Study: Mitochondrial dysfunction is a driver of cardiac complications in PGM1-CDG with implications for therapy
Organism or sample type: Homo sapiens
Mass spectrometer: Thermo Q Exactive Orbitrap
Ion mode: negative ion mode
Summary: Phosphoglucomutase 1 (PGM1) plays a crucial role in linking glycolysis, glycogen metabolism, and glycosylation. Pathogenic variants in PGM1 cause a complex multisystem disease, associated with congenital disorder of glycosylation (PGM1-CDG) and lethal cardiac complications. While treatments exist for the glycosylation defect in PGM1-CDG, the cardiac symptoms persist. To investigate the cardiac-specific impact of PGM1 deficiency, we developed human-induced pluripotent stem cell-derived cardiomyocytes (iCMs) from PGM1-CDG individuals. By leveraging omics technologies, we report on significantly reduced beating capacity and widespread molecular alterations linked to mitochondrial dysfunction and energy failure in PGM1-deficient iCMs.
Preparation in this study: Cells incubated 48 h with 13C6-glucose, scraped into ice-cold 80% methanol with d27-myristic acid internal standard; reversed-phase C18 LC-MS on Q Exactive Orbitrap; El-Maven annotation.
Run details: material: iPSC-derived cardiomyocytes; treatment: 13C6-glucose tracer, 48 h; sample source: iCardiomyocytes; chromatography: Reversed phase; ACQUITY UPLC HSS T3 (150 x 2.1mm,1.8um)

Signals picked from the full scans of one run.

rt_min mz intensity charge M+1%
0.78 87.045 1.1e7 1 4
0.78 208.950 6.4e6 - -
0.78 132.923 4.4e6 - -
0.78 116.921 3.8e6 - -
0.78 101.061 2.2e6 - -
0.78 240.968 2.0e6 - -
0.78 218.958 1.9e6 - -
0.78 191.984 1.7e6 - -
0.78 174.955 1.6e6 - -
0.78 157.016 1.0e6 - -
0.78 158.008 6.9e5 - -
0.79 233.867 6.4e6 - -
0.79 177.968 4.4e6 - -
0.79 232.869 3.4e6 - -
0.79 220.960 3.1e6 - -
0.81 87.045 8.6e6 1 6
0.81 263.993 8.9e5 - -
0.86 158.939 9.2e6 - -
0.87 141.017 6.4e6 - -
0.89 119.035 3.3e6 - -
0.89 121.030 2.2e6 - -
0.89 155.002 1.3e6 - -
0.89 291.988 8.7e5 - -
0.92 187.010 3.4e6 1 4
0.92 376.987 1.6e6 - -
0.92 236.992 8.1e5 1 12
0.92 378.982 6.2e5 - -
0.92 363.969 5.6e5 - -
0.92 334.976 4.8e5 - -
0.92 258.940 4.8e5 1 22
0.92 188.011 4.4e5 - -
0.93 202.026 3.7e6 1 16
0.93 377.985 1.9e6 - -
0.93 335.974 1.3e6 - -
0.93 343.036 1.1e6 - -
0.93 321.958 4.9e5 - -
0.94 114.056 5.1e6 - -
0.94 303.961 1.1e6 - -
0.94 683.267 5.9e5 1 31
0.95 317.976 9.5e6 1 7
0.95 283.028 8.1e6 1 6
0.95 127.001 6.7e6 - -
0.95 316.978 4.0e6 1 7
0.95 269.013 1.0e6 - -
0.95 385.963 8.4e5 - -
0.95 284.029 7.0e5 1 33
0.95 351.015 7.0e5 - -
0.95 235.979 6.6e5 - -
0.96 481.983 5.8e6 1 11
0.96 399.979 4.8e6 1 9
0.96 398.982 1.8e6 - -
0.96 480.985 1.5e6 - -
0.96 467.967 1.0e6 - -
0.96 563.986 9.7e5 - -
0.96 400.977 6.2e5 - -
0.96 562.989 6.0e5 - -
0.96 367.029 5.8e5 - -
0.96 433.019 5.6e5 - -
0.96 645.989 5.2e5 - -
0.97 127.001 9.7e6 1 4
0.97 209.004 2.3e6 1 6
0.97 497.957 1.7e6 1 9
0.97 415.953 1.0e6 - -
0.97 579.960 6.6e5 - -
0.97 155.033 4.5e5 - -
0.98 291.007 3.9e6 1 7
0.99 373.010 2.5e6 1 10
0.99 306.981 1.0e6 - -
0.99 169.048 7.7e5 - -
0.99 701.022 4.6e5 - -
1.00 455.013 1.5e6 - -
1.00 388.984 1.3e6 1 11
1.00 470.988 1.2e6 - -
1.00 619.020 5.8e5 - -
1.01 537.017 9.0e5 1 19
1.01 389.029 7.1e5 1 15
1.02 212.075 1.0e7 - -
1.02 470.033 2.9e6 - -
1.02 552.991 8.8e5 1 17
1.02 634.994 7.1e5 - -
1.02 305.015 4.4e5 - -
1.03 365.031 4.6e6 1 9
1.03 447.035 4.2e6 1 16
1.03 463.008 3.0e6 1 20
1.03 381.005 2.0e6 1 10
1.03 127.997 1.4e6 - -
1.03 529.038 1.2e6 1 24
1.03 879.041 1.0e6 - -
1.03 157.994 7.4e5 - -
1.03 611.041 7.0e5 1 24
1.03 305.013 6.5e5 - -
1.03 240.992 4.8e5 - -
1.03 560.987 4.5e5 - -
1.04 299.002 1.0e6 - -
1.04 545.012 9.5e5 1 23
1.04 478.983 9.0e5 1 18
1.04 709.017 5.4e5 1 27
1.05 551.033 1.2e7 1 16
1.05 895.014 2.4e6 1 28
1.05 471.034 6.2e5 - -
